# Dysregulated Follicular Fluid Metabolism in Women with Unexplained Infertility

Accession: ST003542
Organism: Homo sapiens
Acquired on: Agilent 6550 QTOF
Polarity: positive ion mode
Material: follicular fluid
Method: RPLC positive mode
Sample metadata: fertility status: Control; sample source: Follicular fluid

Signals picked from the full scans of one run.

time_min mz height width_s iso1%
9.59 273.108 3.6e3 19 -
9.59 332.287 3.5e3 19 -
9.59 608.315 3.2e3 35 -
9.59 329.170 2.5e3 17 -
9.59 475.331 2.5e3 16 -
9.59 804.009 2.5e3 17 94
9.59 317.277 2.3e3 33 -
9.59 107.044 2.2e3 35 -
9.59 641.443 1.7e3 12 -
9.64 466.323 1.4e4 29 29
9.64 791.001 5.8e3 26 87
9.64 310.679 4.8e3 29 -
9.64 672.516 4.1e3 29 42
9.64 311.180 3.9e3 32 -
9.64 790.575 2.2e3 16 -
9.64 575.386 2.1e3 29 -
9.64 325.213 1.8e3 12 -
9.70 281.659 1.4e4 29 31
9.70 805.016 1.3e4 19 87
9.70 342.368 9.1e3 26 25
9.70 535.348 5.9e3 36 58
9.70 942.624 5.4e3 29 54
9.70 564.377 4.9e3 29 -
9.70 460.811 4.1e3 19 68
9.70 454.382 3.3e3 24 -
9.70 383.344 3.0e3 16 -
9.70 797.026 2.8e3 16 86
9.70 553.272 2.7e3 24 -
9.70 730.523 2.6e3 44 -
9.70 302.691 2.1e3 12 -
9.70 808.024 2.1e3 14 -
9.70 890.654 2.0e3 16 -
9.70 555.272 1.7e3 17 -
9.75 359.309 1.0e4 27 -
9.75 534.384 8.1e3 39 -
9.75 474.307 6.7e3 22 -
9.75 333.274 6.2e3 35 -
9.75 268.295 4.9e3 25 -
9.75 383.315 3.6e3 16 -
9.75 986.650 3.2e3 25 -
9.75 716.542 3.1e3 19 -
9.75 566.441 2.4e3 16 -
9.82 365.299 8.2e3 25 -
9.82 228.193 6.3e3 25 -
9.82 535.389 6.3e3 53 -
9.82 489.349 5.5e3 51 -
9.82 326.374 5.2e3 22 -
9.82 175.145 3.0e3 46 -
9.82 358.302 2.8e3 16 -
9.82 501.493 2.7e3 20 -
9.82 565.392 2.5e3 13 -
9.82 427.313 2.2e3 30 -
9.82 309.275 1.8e3 25 -
9.87 436.339 1.5e4 45 -
9.87 714.380 1.3e4 23 43
9.87 325.306 9.4e3 46 -
9.87 319.295 8.9e3 35 25
9.87 861.484 7.0e3 18 99
9.87 599.804 6.2e3 16 70
9.87 951.518 4.1e3 22 65
9.87 946.597 3.9e3 13 87
9.87 474.409 2.7e3 11 -
9.87 393.293 2.5e3 44 -
9.87 433.324 2.3e3 39 -
9.92 359.291 8.1e3 24 -
9.92 972.611 6.8e3 20 58
9.92 917.950 5.0e3 11 115
9.92 324.321 4.1e3 29 -
9.92 670.504 3.6e3 18 -
9.92 600.392 3.2e3 25 -
9.92 477.348 2.1e3 13 -
9.97 972.470 1.5e4 18 121
9.97 697.336 1.4e4 16 -
9.97 695.342 1.1e4 25 -
9.97 675.253 9.5e3 25 -
9.97 988.963 9.1e3 18 108
9.97 368.346 8.4e3 36 -
9.97 656.802 8.1e3 18 77
9.97 986.485 7.5e3 18 113
9.97 717.325 6.3e3 25 51
9.97 977.427 4.9e3 13 105
9.97 576.392 4.7e3 28 -
9.97 393.081 4.1e3 16 -
9.97 121.027 2.8e3 11 -
9.97 373.241 2.2e3 16 -
10.01 536.400 1.3e4 32 -
10.01 491.365 1.2e4 31 34
10.01 469.384 1.1e4 31 -
10.08 723.579 1.5e4 24 44
10.08 561.405 1.4e4 32 -
10.08 996.609 1.1e4 18 63
10.08 626.487 8.4e3 24 -
10.08 529.522 7.5e3 34 -
10.08 469.322 7.2e3 18 -
10.08 716.339 5.1e3 25 -
10.08 643.285 4.4e3 18 -
10.08 700.365 3.8e3 20 -
10.08 653.329 3.8e3 18 -
10.08 728.396 3.3e3 18 -
10.12 268.260 1.6e4 24 -
10.12 254.245 1.5e4 24 -
10.12 554.433 1.5e4 32 -
10.12 501.387 1.4e4 42 42
10.12 296.291 1.3e4 20 -
10.12 451.371 1.2e4 29 -
10.12 240.229 1.1e4 24 -
10.12 459.339 1.1e4 24 -
10.12 541.380 1.1e4 32 42
10.12 226.213 9.9e3 20 -
10.12 395.430 8.4e3 18 -
10.12 823.594 7.6e3 15 53
10.12 606.308 7.6e3 18 -
10.12 212.198 7.3e3 20 -
10.12 763.388 7.0e3 26 -
10.12 198.182 6.2e3 18 -
10.12 752.396 5.8e3 26 -
10.12 694.354 4.9e3 25 -
10.12 515.363 4.8e3 28 -
10.12 422.392 4.6e3 18 -
10.12 559.389 4.5e3 28 -
10.12 604.303 4.1e3 50 -
10.12 251.233 3.9e3 12 -
10.12 296.325 3.9e3 12 -
10.12 664.350 3.8e3 15 -
10.16 584.304 1.6e4 21 -
10.16 517.381 1.3e4 24 -
10.16 473.312 1.3e4 15 -
10.16 473.353 1.1e4 24 -
10.16 471.338 9.1e3 18 -
10.16 367.331 9.0e3 24 -
10.16 537.407 8.4e3 31 -
10.16 563.475 7.8e3 21 -
10.16 495.401 7.7e3 21 -
10.16 514.439 7.0e3 29 -
10.16 424.409 6.6e3 18 -
10.16 413.335 5.8e3 34 -
10.16 443.343 4.3e3 18 -
10.16 377.334 4.2e3 59 -
10.22 477.388 1.6e4 30 51
10.22 562.416 1.5e4 33 -
10.22 401.336 1.4e4 29 -
10.22 437.354 1.4e4 24 -
10.22 578.412 1.2e4 27 -
10.22 543.394 1.2e4 24 -
10.22 369.381 1.2e4 18 -
10.22 431.346 1.0e4 35 -
10.22 397.342 8.9e3 21 -
10.22 372.239 8.6e3 42 -
10.22 149.021 7.8e3 46 -
10.22 455.341 7.5e3 24 -
10.22 574.378 7.4e3 24 -
10.22 364.051 7.0e3 49 -
10.22 474.441 6.1e3 14 -
10.22 286.140 5.9e3 42 -
10.22 297.216 5.8e3 63 -
10.22 255.081 5.0e3 32 -
10.22 493.385 5.0e3 37 -
10.22 335.288 4.5e3 24 -
10.26 441.292 1.6e4 17 -
10.26 475.371 1.5e4 30 -
10.26 584.480 1.5e4 30 -
10.26 851.624 1.4e4 17 49
10.26 421.360 1.3e4 27 -
10.26 447.375 1.3e4 26 -
10.26 331.221 1.2e4 45 -
10.26 470.448 1.2e4 20 -
10.26 569.411 1.2e4 18 48
10.26 368.082 9.6e3 93 -
10.26 163.146 9.6e3 22 -
10.26 510.442 9.5e3 27 49
10.26 488.444 9.4e3 19 -
10.26 411.364 9.4e3 27 -
10.26 482.410 8.8e3 33 -
10.26 459.375 8.1e3 33 -
10.26 251.043 8.1e3 17 -
10.26 544.395 8.0e3 14 -
10.26 449.388 7.7e3 18 -
10.26 557.552 7.7e3 17 -
10.26 526.474 7.7e3 36 -
10.26 445.361 7.4e3 27 -
10.26 423.374 7.4e3 29 -
10.26 652.501 7.1e3 17 -
10.26 352.352 7.0e3 11 -
10.26 181.156 7.0e3 17 -
10.26 443.382 7.0e3 33 -
10.26 288.285 6.8e3 48 -
10.26 422.361 6.8e3 17 -
10.26 494.414 6.7e3 17 -
10.26 387.320 6.7e3 21 -
10.26 395.379 6.6e3 19 -
10.26 426.362 6.5e3 18 -
10.26 631.444 6.5e3 21 -
10.26 466.417 6.3e3 24 -
10.26 149.130 5.6e3 33 -
10.26 788.597 5.5e3 11 -
10.26 135.114 5.4e3 33 -
10.26 128.060 5.2e3 48 -
10.26 441.366 5.2e3 26 -
10.26 607.246 5.1e3 19 -
10.32 529.418 1.6e4 29 42
10.32 461.355 1.5e4 27 35
10.32 610.495 1.4e4 27 50
10.32 613.435 1.4e4 23 45
10.32 633.458 1.3e4 17 -
10.32 109.100 1.2e4 36 -
10.32 457.359 1.2e4 23 -
10.32 567.464 1.2e4 23 -
10.32 432.232 1.2e4 32 -
10.32 645.488 1.2e4 24 42
10.32 463.370 1.1e4 29 -
10.32 317.241 1.1e4 42 -
10.32 652.544 1.1e4 18 -
10.32 302.301 1.0e4 45 -
10.32 478.417 1.0e4 22 -
10.32 482.449 9.9e3 24 -
10.32 349.341 9.7e3 21 -
10.32 461.389 8.7e3 26 -
10.32 741.545 8.5e3 24 -
10.32 498.443 8.2e3 17 -
10.32 608.478 8.1e3 20 -
10.32 142.999 7.7e3 51 -
10.32 634.480 7.6e3 14 -
10.32 158.151 7.5e3 39 -
10.32 223.166 7.3e3 30 -
10.32 454.384 7.0e3 12 -
10.32 452.438 6.9e3 14 -
10.32 123.079 6.8e3 38 -
10.32 483.371 6.5e3 22 -
10.32 587.420 6.5e3 27 -
10.32 684.553 6.5e3 27 -
10.32 463.404 6.3e3 23 -
10.32 696.518 6.2e3 17 -
10.32 479.402 6.1e3 20 -
10.32 450.424 5.8e3 12 -
10.32 445.395 5.5e3 21 -
10.32 417.331 5.4e3 29 -
10.32 121.099 5.1e3 29 -
10.32 389.371 4.8e3 17 -
10.32 387.181 4.7e3 42 -
10.32 137.130 4.2e3 12 -
10.36 419.381 1.7e4 29 30
10.36 549.445 1.6e4 24 -
10.36 277.212 1.6e4 29 -
10.36 439.371 1.2e4 24 -
10.36 105.068 1.2e4 32 -
10.36 409.379 1.2e4 24 -
10.36 635.462 1.1e4 12 -
10.36 554.505 1.1e4 23 -
10.36 487.407 1.1e4 23 -
10.36 472.430 1.0e4 18 51
10.36 251.196 1.0e4 29 -
10.36 571.426 1.0e4 36 -
10.36 488.394 9.8e3 12 -
10.36 595.428 9.4e3 18 -
10.36 437.389 9.1e3 18 -
10.36 118.086 8.8e3 38 -
10.36 261.217 8.8e3 29 -
10.36 590.504 8.5e3 12 -
10.36 115.052 8.4e3 48 -
10.36 295.222 8.4e3 23 -
10.36 123.115 8.3e3 32 -
10.36 138.053 7.6e3 36 -
10.36 517.419 7.1e3 12 -
10.36 536.460 7.0e3 14 -
10.36 721.527 6.6e3 12 -
10.36 492.397 6.3e3 23 -
10.36 447.410 5.0e3 14 -
10.36 246.236 5.0e3 45 -
10.36 421.394 4.6e3 18 -
10.41 299.254 1.7e4 15 -
10.41 539.435 1.6e4 27 -
10.41 253.249 1.6e4 21 -
10.41 510.480 1.5e4 18 38
10.41 606.500 1.5e4 21 44
10.41 528.485 1.5e4 18 -
10.41 327.248 1.4e4 24 -
10.41 317.262 1.2e4 15 -
10.41 555.436 1.2e4 36 -
10.41 396.414 9.9e3 15 -
10.41 389.336 9.6e3 36 -
10.41 313.270 8.4e3 29 -
10.41 427.375 8.1e3 15 -
10.41 816.629 7.0e3 15 -
10.41 489.422 6.8e3 18 -
10.41 161.130 6.7e3 30 -
10.41 437.428 6.2e3 18 -
10.41 499.444 5.6e3 24 -
10.41 461.427 5.2e3 18 -
10.41 133.099 5.0e3 18 -
10.46 515.440 1.2e4 21 -
10.46 608.511 1.0e4 24 -
10.46 860.655 7.3e3 15 -
10.46 495.259 7.2e3 15 -
10.46 600.507 6.6e3 39 -
10.46 904.681 6.3e3 12 -
10.46 588.509 6.0e3 23 -
10.46 527.475 5.9e3 27 -
10.46 571.500 5.9e3 12 -
10.46 769.575 5.6e3 21 -
10.46 588.433 5.4e3 27 -
10.52 601.472 1.7e4 15 39
10.52 283.260 1.3e4 27 -
10.52 536.491 1.0e4 18 -
10.52 545.484 1.0e4 24 -
10.52 669.485 9.6e3 24 -
10.52 625.407 9.3e3 19 50
10.52 924.844 8.7e3 12 -
10.52 394.343 8.5e3 18 -
10.52 492.470 6.2e3 15 -
10.52 603.483 6.0e3 15 -
10.52 659.503 4.2e3 22 -
10.57 516.423 1.6e4 27 -
10.57 517.453 1.5e4 24 -
10.57 543.471 1.4e4 36 -
10.57 355.279 1.4e4 16 -
10.57 844.604 1.2e4 16 -
10.57 454.491 1.1e4 16 -
10.57 535.464 1.1e4 21 -
10.57 555.507 1.0e4 24 -
10.57 489.458 9.9e3 21 42
10.57 722.542 9.6e3 12 -
10.57 580.428 9.6e3 15 -
10.57 686.455 9.4e3 19 -
10.57 606.443 7.9e3 19 -
10.57 553.474 7.8e3 19 -
10.57 518.478 7.6e3 16 -
10.57 650.469 6.4e3 19 -
10.57 467.402 6.1e3 12 -
10.57 992.731 5.3e3 12 -
10.57 607.447 5.3e3 30 -
10.57 768.576 5.2e3 12 -
10.57 650.526 4.7e3 12 -
10.57 582.535 4.6e3 19 -
10.61 165.088 1.0e4 28 -
10.61 664.528 8.6e3 18 44
10.61 264.265 7.3e3 15 -
10.61 583.408 6.3e3 15 -
10.61 227.197 4.6e3 15 -
10.66 610.176 1.5e4 12 49
10.66 566.446 1.3e4 15 -
10.66 468.471 1.1e4 22 35
10.66 653.437 9.8e3 18 51
10.66 581.443 8.6e3 15 -
10.66 549.405 8.3e3 18 -
10.66 736.581 7.6e3 17 -
10.66 714.499 5.5e3 12 -
10.66 479.523 5.0e3 15 -
10.66 551.416 4.7e3 13 -
10.66 801.565 4.6e3 18 70
10.66 586.428 4.5e3 22 -
10.66 693.551 2.9e3 25 -
10.66 564.525 2.8e3 15 -
10.72 719.562 1.5e4 27 45
10.72 840.630 1.5e4 15 51
10.72 711.531 1.4e4 27 50
10.72 962.660 1.1e4 13 71
10.72 572.481 1.0e4 12 55
10.72 884.654 1.0e4 15 51
10.72 567.570 8.8e3 24 -
10.72 311.293 6.6e3 51 -
10.72 124.998 6.6e3 18 -
10.72 928.682 5.7e3 12 -
10.72 934.629 5.6e3 13 -
10.72 583.538 5.4e3 17 -
10.72 476.359 5.1e3 13 -
10.72 495.434 4.9e3 13 -
10.72 737.571 4.8e3 15 -
10.72 608.457 4.6e3 18 -
10.72 739.513 3.8e3 12 -
10.72 813.672 3.7e3 21 -
10.72 657.523 3.6e3 15 -
10.77 566.545 1.1e4 15 -
10.77 582.584 1.0e4 15 39
10.77 824.635 7.6e3 18 52
10.77 800.567 4.2e3 21 -
10.77 738.500 3.9e3 15 -
10.77 629.453 3.9e3 18 -
10.77 912.686 3.6e3 12 -
10.77 822.554 2.7e3 15 -
10.77 787.653 2.6e3 12 -
10.82 798.555 9.0e3 21 48
10.82 599.495 8.6e3 15 -
10.82 772.539 7.1e3 12 -
10.82 721.569 5.8e3 21 -
10.82 786.497 5.2e3 15 51
10.82 685.554 5.1e3 15 52
10.82 777.570 5.1e3 15 -
10.82 554.542 5.1e3 18 54
10.82 868.660 5.0e3 15 56
10.82 788.516 4.2e3 12 44
10.82 803.651 3.5e3 12 -
10.82 371.260 2.9e3 15 -
10.82 826.586 1.8e3 15 -
10.86 694.487 1.1e4 12 -
10.86 623.495 9.7e3 15 48
10.86 575.495 9.0e3 21 -
10.86 601.511 4.5e3 18 -
10.86 685.427 3.9e3 12 51
10.86 592.558 3.7e3 15 -
10.86 612.576 3.4e3 12 -
